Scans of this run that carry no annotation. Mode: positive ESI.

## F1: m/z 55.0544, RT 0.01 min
msms = [(51.0232, 1), (53.0025, 18), (53.0389, 36), (55.0545, 100)]

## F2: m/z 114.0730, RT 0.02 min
msms = [(72.0807, 3), (72.9371, 100), (73.0467, 4), (90.9476, 66), (91.0572, 14), (108.9581, 16)]

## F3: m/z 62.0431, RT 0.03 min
msms = [(52.6930, 5), (54.7888, 4), (59.5213, 18), (62.0432, 100), (62.0461, 13)]

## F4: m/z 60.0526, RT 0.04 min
msms = [(51.8948, 1), (54.0059, 1), (60.0527, 100)]

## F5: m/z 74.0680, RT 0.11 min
msms = [(54.0422, 5), (55.9346, 3), (56.0578, 100), (57.0337, 5), (59.5213, 2), (74.0681, 30)]

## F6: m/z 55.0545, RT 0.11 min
msms = [(51.0232, 1), (53.0025, 16), (53.0389, 37), (55.0545, 100)]

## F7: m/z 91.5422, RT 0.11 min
msms = [(51.9391, 6), (61.0105, 9), (62.9896, 5), (63.9358, 6), (65.0387, 17), (71.8856, 7), (72.9371, 100), (73.0467, 43), (73.9374, 7), (79.0210, 17), (81.0003, 6)]

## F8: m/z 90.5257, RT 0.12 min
msms = [(56.9650, 5), (61.0105, 4), (62.9897, 5), (65.0386, 5), (70.0653, 2), (71.9292, 3), (72.0807, 27), (72.9370, 100), (73.0466, 24), (79.0209, 5), (81.0003, 5)]

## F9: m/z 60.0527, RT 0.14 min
msms = [(51.0126, 1), (54.0057, 1), (60.0526, 100)]

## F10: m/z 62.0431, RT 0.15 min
msms = [(50.2983, 4), (53.9382, 4), (54.5764, 4), (54.8549, 6), (59.5212, 8), (59.7402, 4), (62.0432, 100)]

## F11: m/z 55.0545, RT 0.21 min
msms = [(51.0232, 2), (53.0025, 16), (53.0389, 36), (55.0545, 100)]

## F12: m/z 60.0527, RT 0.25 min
msms = [(57.0011, 1), (60.0527, 100)]

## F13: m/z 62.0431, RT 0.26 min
msms = [(59.5214, 9), (62.0432, 100)]

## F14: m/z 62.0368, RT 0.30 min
msms = [(53.5832, 6), (58.9654, 7), (59.5213, 13), (62.0368, 100)]

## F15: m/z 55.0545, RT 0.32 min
msms = [(51.0233, 1), (53.0025, 16), (53.0389, 36), (55.0545, 100)]

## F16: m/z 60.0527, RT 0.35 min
msms = [(54.0059, 1), (60.0527, 100)]

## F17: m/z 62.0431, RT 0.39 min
msms = [(59.5213, 13), (62.0432, 100)]

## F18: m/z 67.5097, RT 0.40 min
msms = [(51.5702, 5), (56.9650, 100), (65.0386, 9)]

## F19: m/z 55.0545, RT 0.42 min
msms = [(51.0233, 2), (53.0025, 16), (53.0389, 39), (55.0545, 100)]

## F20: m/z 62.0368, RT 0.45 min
msms = [(56.4694, 9), (59.5212, 21), (62.0368, 100)]

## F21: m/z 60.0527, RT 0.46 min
msms = [(52.9746, 1), (54.0058, 1), (60.0527, 100)]

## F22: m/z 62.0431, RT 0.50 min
msms = [(58.9980, 4), (59.5213, 6), (62.0432, 100)]

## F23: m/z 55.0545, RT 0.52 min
msms = [(51.0231, 2), (53.0025, 15), (53.0389, 39), (55.0545, 100)]

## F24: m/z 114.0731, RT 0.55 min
msms = [(72.0807, 3), (72.9370, 100), (73.0466, 4), (90.9475, 65), (91.0572, 14), (108.9581, 17)]

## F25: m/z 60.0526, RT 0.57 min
msms = [(53.9533, 1), (60.0527, 100)]

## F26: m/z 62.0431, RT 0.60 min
msms = [(57.3009, 4), (59.5214, 10), (62.0432, 100)]

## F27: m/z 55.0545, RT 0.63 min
msms = [(51.0233, 2), (53.0025, 18), (53.0389, 35), (55.0545, 100)]

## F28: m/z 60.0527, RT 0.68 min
msms = [(59.9612, 1), (60.0446, 100), (60.0527, 83), (60.0809, 55)]

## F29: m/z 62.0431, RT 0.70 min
msms = [(56.5188, 4), (59.5213, 16), (62.0432, 100)]

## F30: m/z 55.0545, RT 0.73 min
msms = [(51.0233, 2), (53.0025, 14), (53.0389, 37), (55.0545, 100)]

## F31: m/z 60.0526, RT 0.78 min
msms = [(59.9306, 1), (59.9612, 1), (59.9907, 1), (60.0446, 100), (60.0527, 97), (60.0809, 68)]

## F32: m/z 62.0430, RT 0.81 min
msms = [(59.5212, 8), (62.0432, 100)]

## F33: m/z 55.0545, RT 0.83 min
msms = [(51.0232, 2), (53.0025, 15), (53.0138, 2), (53.0389, 37), (55.0545, 100)]

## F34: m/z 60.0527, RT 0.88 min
msms = [(60.0446, 100), (60.0527, 96), (60.0810, 61)]

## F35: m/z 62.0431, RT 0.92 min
msms = [(56.3285, 3), (59.5214, 8), (62.0431, 100)]

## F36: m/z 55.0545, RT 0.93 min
msms = [(50.9838, 1), (51.0233, 1), (53.0025, 16), (53.0389, 38), (55.0545, 100)]

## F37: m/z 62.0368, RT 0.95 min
msms = [(54.8089, 6), (57.6389, 6), (58.6465, 6), (59.5214, 20), (62.0368, 100)]

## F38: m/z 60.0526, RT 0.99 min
msms = [(52.9643, 1), (54.0057, 1), (60.0527, 100)]

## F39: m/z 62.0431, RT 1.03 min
msms = [(50.6478, 4), (51.3957, 4), (53.8933, 5), (55.3189, 5), (59.5214, 7), (62.0432, 100)]

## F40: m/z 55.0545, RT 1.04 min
msms = [(51.0233, 2), (53.0025, 15), (53.0137, 2), (53.0389, 39), (55.0545, 100)]

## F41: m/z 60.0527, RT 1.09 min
msms = [(54.0058, 1), (60.0527, 100)]

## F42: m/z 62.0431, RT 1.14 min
msms = [(59.5214, 7), (62.0432, 100)]

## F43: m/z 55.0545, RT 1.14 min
msms = [(51.0232, 2), (53.0025, 16), (53.0389, 35), (55.0545, 100)]

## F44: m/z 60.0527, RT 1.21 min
msms = [(54.0059, 1), (60.0527, 100)]

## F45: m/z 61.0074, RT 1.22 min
msms = [(56.9650, 100)]

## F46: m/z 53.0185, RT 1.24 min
msms = [(51.0232, 100)]

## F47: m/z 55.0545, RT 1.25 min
msms = [(51.0233, 1), (53.0025, 16), (53.0389, 38), (55.0545, 100)]

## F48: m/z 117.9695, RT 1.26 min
msms = [(58.9329, 11), (58.9979, 7), (72.0808, 3), (76.9329, 4), (77.0082, 7), (82.0136, 13), (94.9434, 3), (95.0188, 2), (100.0242, 100), (117.9695, 7)]

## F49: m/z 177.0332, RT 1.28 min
msms = [(56.9650, 15), (106.9918, 13), (113.0084, 12), (125.0025, 46), (126.0060, 13), (128.9505, 16), (131.0017, 31), (131.0187, 100), (146.9613, 25), (149.0123, 84), (149.0295, 37), (153.9553, 10), (158.9952, 10), (159.0153, 16), (159.0503, 85), (159.1490, 9), (167.0238, 59), (174.9852, 12)]

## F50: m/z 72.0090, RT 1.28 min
msms = [(51.0163, 3), (51.5148, 3), (55.0545, 54), (56.0498, 2), (57.0575, 20), (58.9979, 5), (59.5213, 14), (59.9988, 12), (60.0216, 55), (60.5201, 100), (60.9578, 17), (60.9955, 21), (68.5264, 7), (69.0268, 35), (69.5252, 62)]

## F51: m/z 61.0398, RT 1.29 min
msms = [(56.9650, 5), (61.0398, 100)]

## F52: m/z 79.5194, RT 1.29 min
msms = [(53.0025, 2), (56.9650, 100), (58.5047, 4), (59.5212, 4), (60.9866, 5), (67.5099, 31), (68.5263, 2), (71.0291, 10), (76.5151, 26)]

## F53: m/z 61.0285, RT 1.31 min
msms = [(56.9650, 21), (61.0286, 100)]

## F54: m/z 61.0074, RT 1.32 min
msms = [(56.9650, 100)]

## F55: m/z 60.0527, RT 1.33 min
msms = [(58.9329, 9), (59.9305, 2), (59.9407, 4), (59.9612, 8), (59.9986, 2), (60.0446, 67), (60.0527, 100), (60.0809, 63)]

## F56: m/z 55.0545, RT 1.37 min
msms = [(51.0232, 1), (53.0025, 15), (53.0137, 2), (53.0389, 31), (55.0545, 100)]

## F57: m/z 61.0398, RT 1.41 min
msms = [(56.9651, 1), (61.0398, 100)]

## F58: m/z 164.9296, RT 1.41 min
msms = [(62.9818, 23), (164.9298, 100)]

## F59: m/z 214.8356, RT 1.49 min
msms = [(96.9217, 100), (98.9189, 63), (102.0910, 3)]

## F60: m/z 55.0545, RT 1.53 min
msms = [(51.0232, 2), (53.0025, 19), (53.0389, 35), (55.0545, 100)]

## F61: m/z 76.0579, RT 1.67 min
msms = [(58.0653, 100), (59.0731, 99)]

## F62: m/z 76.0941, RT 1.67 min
msms = [(58.0653, 100), (59.0731, 96)]

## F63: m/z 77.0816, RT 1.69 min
msms = [(59.0687, 91), (60.0765, 100), (77.0788, 45)]

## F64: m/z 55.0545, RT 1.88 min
msms = [(51.0233, 2), (53.0025, 18), (53.0389, 38), (55.0545, 100)]

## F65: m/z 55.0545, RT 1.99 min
msms = [(51.0232, 1), (53.0025, 16), (53.0389, 38), (55.0545, 100)]

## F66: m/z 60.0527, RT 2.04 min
msms = [(60.0446, 27), (60.0527, 27), (60.0810, 100)]

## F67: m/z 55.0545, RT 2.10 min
msms = [(51.0232, 2), (53.0025, 16), (53.0389, 34), (55.0545, 100)]

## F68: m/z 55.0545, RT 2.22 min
msms = [(51.0232, 2), (53.0025, 17), (53.0389, 36), (55.0545, 100)]

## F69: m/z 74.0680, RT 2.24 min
msms = [(54.0422, 4), (55.0545, 3), (55.9346, 3), (56.0498, 68), (56.0578, 100), (57.0337, 24), (57.0449, 18), (74.0678, 27)]

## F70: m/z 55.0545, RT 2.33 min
msms = [(51.0233, 1), (53.0025, 16), (53.0389, 35), (55.0545, 100)]

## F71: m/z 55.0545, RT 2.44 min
msms = [(51.0232, 2), (53.0025, 15), (53.0389, 35), (55.0545, 100)]

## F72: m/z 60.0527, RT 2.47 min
msms = [(54.0058, 1), (60.0527, 100)]

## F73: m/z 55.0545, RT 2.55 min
msms = [(51.0233, 2), (53.0025, 16), (53.0389, 33), (55.0545, 100)]

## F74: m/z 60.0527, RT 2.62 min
msms = [(54.0059, 1), (60.0527, 100)]

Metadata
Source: Homo sapiens
Treatment: smokers
Method: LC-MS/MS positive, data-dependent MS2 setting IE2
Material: urine
Study: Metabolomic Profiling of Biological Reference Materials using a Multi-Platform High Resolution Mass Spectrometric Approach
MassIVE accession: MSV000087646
